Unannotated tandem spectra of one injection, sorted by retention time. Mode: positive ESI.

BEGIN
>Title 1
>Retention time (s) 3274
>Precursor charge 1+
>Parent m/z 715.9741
mass	height
606.979	29
592.894	16
579.934	63
565.898	24
565.028	38
543.877	28
522.814	33
515.777	30
511.889	100
508.904	14
496.716	15
494.703	34
484.718	51
483.799	20
469.887	65
468.458	21
442.768	25
441.747	25
427.833	46
426.709	22
425.699	19
401.678	20
400.866	16
399.804	28
385.753	58
384.843	43
383.723	17
356.709	14
END

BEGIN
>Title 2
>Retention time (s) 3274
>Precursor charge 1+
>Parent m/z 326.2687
mass	height
284.119	3
242.085	100
209.909	4
182.992	11
165.001	3
121.004	6
94.958	4
89.043	6
85.100	5
71.000	4
58.903	26
57.038	14
END

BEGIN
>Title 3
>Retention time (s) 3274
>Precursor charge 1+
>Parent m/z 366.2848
mass	height
348.352	11
331.291	7
320.097	13
279.778	7
276.959	4
243.174	7
191.804	5
190.984	6
186.966	5
157.188	14
148.953	8
136.962	5
128.831	5
116.941	5
114.978	26
111.053	23
109.128	6
102.046	8
101.035	44
100.131	11
99.080	13
88.116	100
83.065	5
80.924	10
74.011	6
70.953	8
69.041	8
56.911	61
END

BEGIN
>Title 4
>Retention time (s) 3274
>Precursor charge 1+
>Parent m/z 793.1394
mass	height
686.725	8
674.659	7
669.063	12
665.585	12
630.997	7
627.331	7
590.566	11
587.542	11
582.137	8
581.807	8
555.794	16
551.034	31
550.197	7
542.932	8
533.291	8
523.324	7
513.735	13
507.604	7
494.809	8
493.384	7
481.340	10
477.262	18
465.968	7
449.084	7
426.835	11
356.708	17
184.082	19
102.088	100
END

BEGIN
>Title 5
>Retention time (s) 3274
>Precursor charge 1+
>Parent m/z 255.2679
mass	height
237.014	25
213.065	17
199.152	25
195.144	18
181.098	16
172.937	41
166.820	15
159.096	25
152.983	17
141.914	36
133.008	21
121.136	29
114.045	19
113.020	22
110.967	22
109.061	54
107.057	27
99.017	38
97.079	52
95.132	29
93.122	26
87.974	19
83.041	73
80.960	16
71.056	50
69.022	65
56.976	100
54.909	39
END

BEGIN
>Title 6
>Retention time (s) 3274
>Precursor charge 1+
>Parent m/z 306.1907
mass	height
288.048	4
270.003	4
264.101	6
246.033	3
163.939	4
137.979	4
99.061	100
89.049	4
88.109	33
73.029	11
71.076	4
END

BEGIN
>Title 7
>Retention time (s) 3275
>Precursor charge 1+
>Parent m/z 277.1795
mass	height
260.176	40
249.972	18
236.129	100
235.829	10
222.172	59
221.127	32
217.920	23
214.170	18
204.159	11
201.984	18
181.974	9
166.126	21
165.049	22
162.908	11
159.842	11
159.173	25
158.072	21
156.850	11
149.106	11
133.946	20
132.965	14
129.162	14
102.049	9
99.099	9
94.905	16
60.038	13
58.017	16
56.933	49
END

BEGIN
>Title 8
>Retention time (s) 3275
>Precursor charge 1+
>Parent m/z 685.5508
mass	height
607.381	5
570.602	100
522.968	5
511.223	5
469.824	6
440.330	7
430.125	36
429.044	6
402.007	5
359.979	44
359.123	37
357.151	9
354.895	10
297.343	5
284.927	13
272.106	8
270.858	6
239.054	12
235.195	6
225.067	9
221.899	11
220.875	7
184.033	12
149.048	11
123.007	7
94.961	8
91.026	12
72.958	14
END

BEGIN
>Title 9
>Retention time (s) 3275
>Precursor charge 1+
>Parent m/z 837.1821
mass	height
822.200	29
777.138	29
741.562	19
735.479	25
710.162	22
679.839	33
655.962	40
627.150	24
625.128	15
604.972	15
583.829	50
555.127	50
552.825	22
551.951	70
551.035	20
533.760	21
523.654	17
510.990	26
454.817	15
425.775	25
384.081	20
356.885	30
354.845	30
352.106	23
299.094	18
184.160	48
129.018	17
102.078	100
END

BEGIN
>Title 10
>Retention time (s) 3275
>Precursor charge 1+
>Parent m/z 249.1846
mass	height
240.940	19
235.203	29
231.949	82
221.962	27
214.876	25
208.124	20
204.129	43
194.056	49
176.160	39
166.119	22
162.003	53
149.078	28
147.920	21
133.156	20
118.982	27
117.020	37
108.985	29
101.062	50
98.896	50
95.053	30
88.091	28
86.920	24
80.975	65
78.972	42
70.976	31
58.889	42
57.973	19
57.061	100
END

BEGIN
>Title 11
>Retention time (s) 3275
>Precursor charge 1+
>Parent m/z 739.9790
mass	height
718.069	7
680.104	4
662.136	6
641.928	3
617.428	5
617.011	17
574.991	4
573.934	4
534.992	6
534.654	7
528.937	4
507.849	17
496.072	4
492.856	7
474.835	3
450.876	8
443.827	4
439.243	3
437.511	4
395.674	5
385.364	6
239.927	5
185.027	22
184.062	100
130.092	4
102.074	7
88.060	6
74.089	5
END

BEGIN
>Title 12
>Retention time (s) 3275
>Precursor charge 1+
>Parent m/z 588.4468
mass	height
570.598	15
553.381	6
544.344	4
529.877	3
528.395	6
482.335	4
429.760	4
420.954	3
406.848	6
379.001	11
371.438	4
356.789	4
352.806	5
349.046	9
346.259	5
315.175	4
281.123	7
263.101	9
248.116	3
233.281	3
215.038	5
200.235	4
160.185	5
139.111	4
102.082	14
100.065	4
88.045	100
73.938	6
END

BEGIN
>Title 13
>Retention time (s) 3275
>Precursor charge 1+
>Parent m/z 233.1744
mass	height
215.083	75
205.065	56
191.174	72
187.074	50
177.943	22
177.116	34
173.194	24
171.105	20
163.055	32
159.045	47
149.036	69
147.038	19
145.105	20
137.095	18
135.077	52
133.024	33
123.101	25
121.067	46
109.094	41
107.007	51
105.061	44
95.061	51
93.021	33
82.991	31
79.080	28
68.984	47
58.944	77
56.938	100
END

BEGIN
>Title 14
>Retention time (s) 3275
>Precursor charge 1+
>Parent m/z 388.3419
mass	height
371.428	4
360.859	4
355.022	13
346.047	3
301.705	4
300.930	5
298.072	5
285.171	6
284.864	6
241.022	4
228.002	15
227.009	15
226.006	4
225.062	4
223.888	7
167.041	6
151.005	4
149.113	4
147.078	54
128.990	100
110.995	77
102.077	10
101.025	27
88.106	6
74.099	5
73.003	11
70.944	23
57.010	13
END

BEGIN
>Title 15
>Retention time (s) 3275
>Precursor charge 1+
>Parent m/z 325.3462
mass	height
283.082	24
269.202	11
265.174	10
251.118	13
237.164	15
229.018	9
223.207	23
206.998	10
195.169	10
181.072	10
167.035	11
164.886	10
125.104	10
123.023	13
111.081	23
107.025	11
102.048	9
95.049	17
90.991	9
88.119	9
87.075	10
85.049	47
81.102	11
71.045	25
69.051	38
58.950	26
56.982	100
54.980	23
END

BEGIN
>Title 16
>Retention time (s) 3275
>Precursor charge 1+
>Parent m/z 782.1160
mass	height
584.996	19
557.857	5
553.032	33
526.045	7
525.741	7
510.935	3
468.964	5
426.702	6
184.096	100
88.052	55
86.018	6
END

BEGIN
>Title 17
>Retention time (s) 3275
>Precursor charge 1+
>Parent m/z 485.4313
mass	height
450.277	4
444.043	3
443.716	5
431.520	4
429.468	6
420.672	8
401.824	10
387.941	3
375.113	3
373.829	7
373.453	6
359.837	4
357.940	7
356.862	7
356.347	4
251.091	5
228.016	4
225.212	3
211.046	3
202.037	7
184.065	6
102.121	61
100.992	6
58.957	100
END

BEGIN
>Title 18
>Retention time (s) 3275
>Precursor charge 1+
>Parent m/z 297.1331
mass	height
283.063	17
281.022	8
279.245	6
229.181	7
228.863	7
227.774	4
227.043	100
226.031	16
225.061	41
199.177	4
181.042	4
152.968	4
123.122	4
111.093	5
109.057	5
99.030	6
97.057	6
93.086	7
91.039	24
85.095	8
83.003	9
81.003	23
74.933	8
73.955	5
73.016	25
71.028	9
68.979	9
54.956	35
END

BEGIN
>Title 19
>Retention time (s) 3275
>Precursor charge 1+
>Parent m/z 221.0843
mass	height
208.906	14
205.156	4
181.037	3
177.006	8
167.022	4
163.041	6
148.983	100
135.138	4
120.999	3
111.045	5
109.009	3
106.983	4
97.103	4
95.087	4
93.096	11
91.080	27
81.096	4
75.026	14
74.094	4
73.035	26
56.904	3
44.912	4
END

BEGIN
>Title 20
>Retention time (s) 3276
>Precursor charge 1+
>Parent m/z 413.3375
mass	height
385.865	8
358.174	11
341.226	9
340.117	6
328.994	4
308.095	7
307.114	6
294.976	7
293.984	5
287.111	7
267.130	19
203.040	5
185.100	4
184.000	5
172.888	6
146.994	13
133.000	8
129.008	17
122.942	6
110.988	34
109.003	8
102.058	100
85.112	27
83.050	6
73.980	18
70.968	33
58.979	13
56.985	20
END

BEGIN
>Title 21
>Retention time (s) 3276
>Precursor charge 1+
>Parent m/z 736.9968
mass	height
658.835	10
620.082	11
613.112	12
585.015	24
558.034	9
553.276	26
552.911	71
526.228	10
525.841	32
522.788	8
514.895	9
511.033	21
510.717	23
485.018	10
483.733	10
482.767	14
468.832	41
456.770	8
455.837	13
442.068	8
441.744	22
426.966	13
384.802	31
384.462	19
372.031	12
102.119	100
88.104	17
74.083	21
END

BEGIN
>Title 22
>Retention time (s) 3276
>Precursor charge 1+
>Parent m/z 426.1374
mass	height
383.788	20
355.802	100
354.874	3
270.956	18
229.005	22
101.034	10
58.902	5
56.919	4
END

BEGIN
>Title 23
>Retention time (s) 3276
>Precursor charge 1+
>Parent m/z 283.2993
mass	height
142.082	100
88.064	36
END

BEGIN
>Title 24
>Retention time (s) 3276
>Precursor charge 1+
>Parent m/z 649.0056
mass	height
590.030	16
588.812	15
588.154	17
553.757	15
549.069	63
548.740	26
522.066	12
506.908	61
497.823	36
482.657	62
464.987	31
455.726	44
441.042	46
439.722	17
438.057	17
422.808	36
413.767	16
411.872	14
399.021	20
398.668	100
396.811	15
395.423	16
382.784	18
381.017	15
371.820	22
358.945	16
357.010	14
356.676	34
END

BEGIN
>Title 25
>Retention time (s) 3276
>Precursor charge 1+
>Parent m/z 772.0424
mass	height
726.308	6
711.940	12
602.057	10
563.590	7
548.976	7
539.002	15
538.302	10
507.014	12
464.833	10
437.669	7
422.766	14
414.999	7
396.877	9
380.950	15
369.006	41
361.223	6
353.114	6
298.971	48
295.041	41
281.313	7
239.063	100
226.847	9
225.090	56
221.211	62
184.119	8
167.041	25
148.991	19
73.049	8
END

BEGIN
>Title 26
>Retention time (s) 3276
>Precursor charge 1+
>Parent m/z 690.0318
mass	height
553.217	66
552.817	100
548.174	21
526.140	33
525.294	24
523.982	31
521.905	16
511.108	26
510.755	47
508.001	18
505.675	18
484.453	22
482.883	29
481.699	23
468.819	19
455.032	23
452.403	18
441.936	34
438.874	20
426.936	37
425.255	18
400.857	18
398.700	37
397.880	41
383.470	23
381.300	16
354.856	15
300.842	18
END

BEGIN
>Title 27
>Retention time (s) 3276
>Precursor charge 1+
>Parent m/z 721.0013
mass	height
703.982	50
657.169	39
622.904	37
576.061	58
575.610	31
556.038	39
555.179	38
554.677	31
541.130	57
535.160	62
531.397	32
530.963	54
527.886	41
522.185	35
515.758	74
512.922	35
501.968	100
498.707	75
497.719	57
471.931	37
471.540	34
470.874	31
458.935	68
450.262	37
431.476	36
402.492	40
386.651	33
385.997	35
END

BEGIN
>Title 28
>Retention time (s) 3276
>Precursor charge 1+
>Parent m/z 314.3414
mass	height
242.083	3
225.963	4
225.122	100
153.051	5
150.049	25
148.975	35
109.016	3
99.119	10
92.074	58
91.030	92
87.998	4
80.956	47
79.048	3
57.007	7
54.917	75
END

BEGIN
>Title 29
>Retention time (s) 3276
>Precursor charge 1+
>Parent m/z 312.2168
mass	height
277.205	21
267.105	42
249.247	53
240.051	100
239.132	40
231.159	12
226.079	44
224.992	25
222.158	62
221.161	37
175.169	9
165.106	22
153.102	8
149.088	10
147.071	8
137.108	11
123.048	15
121.109	7
110.960	7
109.056	7
97.098	11
95.010	7
92.035	6
91.107	16
88.073	8
72.923	13
68.993	7
56.972	87
END

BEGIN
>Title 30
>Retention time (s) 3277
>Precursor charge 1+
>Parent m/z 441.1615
mass	height
398.889	5
370.940	9
356.717	31
352.101	34
102.055	10
98.971	100
58.979	4
END

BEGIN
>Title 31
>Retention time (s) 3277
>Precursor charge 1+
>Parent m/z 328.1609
mass	height
310.220	5
286.089	6
251.025	3
243.758	4
239.048	100
233.917	13
230.141	5
225.022	44
221.064	86
170.957	4
153.830	3
98.991	20
97.120	3
90.978	9
88.088	7
83.102	3
74.041	3
72.990	9
56.947	8
END

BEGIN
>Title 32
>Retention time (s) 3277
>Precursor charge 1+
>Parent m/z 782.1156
mass	height
586.871	6
554.932	13
527.942	7
512.798	3
184.045	100
124.985	3
86.086	3
END

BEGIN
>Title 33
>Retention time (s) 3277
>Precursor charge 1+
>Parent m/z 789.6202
mass	height
186.003	7
185.045	12
184.067	100
86.013	5
END

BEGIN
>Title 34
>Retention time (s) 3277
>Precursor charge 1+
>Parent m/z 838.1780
mass	height
754.544	7
661.503	8
653.144	9
584.945	44
581.547	12
555.901	10
553.370	15
552.906	66
525.815	8
523.325	21
511.700	9
510.670	21
483.835	8
480.919	10
458.986	8
443.015	10
442.107	9
428.159	14
422.197	13
385.064	8
376.675	8
360.210	12
357.056	14
353.762	7
286.132	7
185.959	11
184.053	41
102.129	100
END

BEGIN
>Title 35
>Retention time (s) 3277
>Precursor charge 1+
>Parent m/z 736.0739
mass	height
718.175	4
657.792	7
620.786	11
619.075	5
615.900	5
614.111	5
583.958	20
551.880	30
539.162	9
528.845	6
525.782	5
524.934	28
511.821	5
511.042	5
510.336	5
509.847	22
496.877	6
483.574	5
467.991	12
454.847	7
440.999	9
426.925	5
425.915	24
399.718	4
383.997	6
102.141	100
87.957	14
74.088	37
END

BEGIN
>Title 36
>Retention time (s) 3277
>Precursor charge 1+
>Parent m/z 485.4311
mass	height
468.241	9
458.700	7
444.849	14
439.887	11
403.088	10
402.781	13
397.734	15
397.117	6
374.778	19
374.187	25
373.444	11
370.141	7
359.722	10
358.821	16
357.816	6
356.137	11
268.283	9
246.204	9
210.079	8
209.013	7
202.016	8
179.002	6
134.946	13
114.903	8
103.119	10
102.120	100
59.969	47
58.973	34
END

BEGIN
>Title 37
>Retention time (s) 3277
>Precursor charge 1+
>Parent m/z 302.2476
mass	height
255.862	4
213.223	14
212.812	3
184.028	3
162.982	9
149.117	4
141.054	4
133.147	4
123.109	4
109.106	6
104.966	4
102.126	9
99.061	100
56.915	10
54.896	6
END

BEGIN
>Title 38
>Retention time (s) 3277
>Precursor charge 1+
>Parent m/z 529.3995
mass	height
511.330	9
184.016	32
102.142	100
86.007	4
85.007	3
END

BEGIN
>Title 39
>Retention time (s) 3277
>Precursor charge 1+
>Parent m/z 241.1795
mass	height
222.945	48
213.008	58
198.878	36
195.073	21
159.122	31
142.020	28
139.143	24
136.983	23
134.956	24
129.093	25
123.089	29
120.963	36
113.890	18
110.901	42
109.122	25
105.024	55
98.954	32
97.091	42
93.068	20
90.896	29
84.916	21
82.996	59
72.950	32
71.052	37
68.989	100
66.952	23
56.923	71
54.984	71
END

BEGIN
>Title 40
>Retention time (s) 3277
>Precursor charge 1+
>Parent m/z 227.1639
mass	height
72.999	21
54.988	100
END

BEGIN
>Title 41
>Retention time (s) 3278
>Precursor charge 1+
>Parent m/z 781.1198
mass	height
763.818	4
633.550	8
598.637	14
587.804	4
587.194	5
584.036	26
583.066	5
557.214	5
556.800	9
553.023	5
552.035	59
551.679	7
551.165	4
526.536	7
525.498	5
524.977	13
524.661	12
509.854	23
508.007	6
482.834	13
468.045	8
465.153	5
455.862	6
425.721	10
399.398	8
184.233	7
102.092	10
88.100	100
END

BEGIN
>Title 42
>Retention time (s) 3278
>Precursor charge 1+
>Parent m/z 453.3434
mass	height
453.347	100
435.375	31
418.364	1
417.431	3
389.716	1
369.128	2
355.888	1
343.412	2
336.048	3
329.838	1
328.050	1
326.077	2
312.213	1
237.968	1
227.278	2
226.185	5
212.970	1
210.208	14
209.135	9
193.031	1
108.972	3
102.132	5
95.042	3
90.018	1
88.990	3
85.083	2
83.023	4
59.052	1
END

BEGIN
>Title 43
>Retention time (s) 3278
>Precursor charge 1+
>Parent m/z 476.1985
mass	height
465.848	18
372.137	86
371.025	34
352.904	20
301.943	56
300.964	31
299.928	29
298.840	31
298.042	34
297.072	44
241.098	46
240.070	50
239.072	31
228.121	36
227.063	48
226.196	28
225.026	25
224.130	37
223.042	23
222.102	43
221.005	17
168.037	19
166.909	28
150.021	24
149.018	46
142.090	65
88.102	100
73.048	18
END

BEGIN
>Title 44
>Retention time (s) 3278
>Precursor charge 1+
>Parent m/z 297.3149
mass	height
283.030	12
281.107	14
279.221	7
228.880	11
228.250	4
227.016	100
226.178	17
225.774	5
225.037	30
195.161	4
181.020	4
153.089	4
139.071	4
120.929	3
111.007	5
108.997	4
97.014	8
95.077	7
93.090	7
91.072	19
87.021	4
81.010	13
74.934	9
72.985	20
71.072	9
69.039	12
56.978	22
54.962	20
END

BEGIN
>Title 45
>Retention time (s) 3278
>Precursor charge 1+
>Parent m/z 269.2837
mass	height
99.100	100
97.097	3
95.104	4
83.005	6
81.000	8
71.009	5
68.994	5
56.976	11
54.913	31
END

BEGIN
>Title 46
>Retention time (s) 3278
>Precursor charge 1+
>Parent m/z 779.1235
mass	height
720.399	36
719.162	68
608.790	41
595.852	55
594.968	33
581.950	96
581.223	69
549.810	79
545.904	36
541.998	46
541.069	74
539.942	33
522.850	63
517.808	84
514.023	95
512.811	81
511.741	70
486.808	37
485.343	33
479.709	33
470.929	38
459.698	41
440.662	47
427.069	47
423.854	47
386.989	100
381.742	40
358.679	63
END

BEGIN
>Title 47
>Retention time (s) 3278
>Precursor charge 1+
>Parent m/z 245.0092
mass	height
227.131	16
217.028	21
215.095	12
202.998	11
189.060	12
185.106	12
175.104	24
162.947	33
161.035	37
159.084	13
144.947	17
142.998	14
141.185	11
125.012	16
118.888	70
113.957	10
110.993	15
107.000	10
99.132	100
97.094	19
94.954	26
83.978	47
83.021	65
81.018	11
73.020	22
56.924	17
55.946	30
54.944	72
END

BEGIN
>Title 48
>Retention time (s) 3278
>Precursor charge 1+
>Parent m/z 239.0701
mass	height
220.987	100
211.111	9
197.105	11
193.241	5
183.143	7
168.905	5
165.207	7
163.062	8
160.987	8
157.067	6
153.000	6
151.088	8
147.095	7
145.901	7
132.908	11
123.008	5
119.136	11
104.967	19
102.108	25
96.989	11
95.032	11
91.122	61
89.028	35
82.994	10
72.952	47
58.956	9
56.985	31
44.954	40
END

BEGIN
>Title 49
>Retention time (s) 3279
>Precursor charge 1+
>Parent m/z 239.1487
mass	height
237.202	100
220.029	10
219.133	25
210.844	11
191.206	10
180.970	14
161.018	16
159.055	12
155.054	15
152.966	11
149.131	11
136.903	9
135.035	10
125.081	9
122.972	15
120.959	33
118.923	19
107.027	24
105.003	16
103.028	10
95.087	26
93.079	20
83.070	19
81.070	14
58.964	41
56.965	36
54.932	18
44.935	9
END

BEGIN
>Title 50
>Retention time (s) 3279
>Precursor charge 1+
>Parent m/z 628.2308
mass	height
522.080	30
516.350	17
373.345	24
357.008	23
355.142	100
354.311	24
353.771	34
314.937	17
310.234	16
301.037	21
299.367	35
298.355	20
297.021	39
295.825	14
295.117	27
285.091	27
241.205	19
240.873	43
240.098	47
239.098	22
228.208	14
226.982	43
225.849	14
223.185	47
220.992	30
216.156	15
202.095	21
200.248	14
END

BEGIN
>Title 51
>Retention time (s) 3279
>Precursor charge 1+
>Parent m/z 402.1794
mass	height
319.042	4
314.127	20
299.990	30
299.057	8
296.116	77
295.075	23
280.904	4
239.989	41
239.077	42
228.084	11
227.111	9
226.073	69
225.089	73
222.122	38
221.111	32
185.143	11
171.059	20
167.969	13
166.973	17
156.902	4
149.952	13
148.998	14
128.954	10
100.002	39
99.065	100
91.074	8
74.048	4
73.056	11
END

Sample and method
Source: Homo sapiens
MS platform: Orbitrap Eclipse
Sample: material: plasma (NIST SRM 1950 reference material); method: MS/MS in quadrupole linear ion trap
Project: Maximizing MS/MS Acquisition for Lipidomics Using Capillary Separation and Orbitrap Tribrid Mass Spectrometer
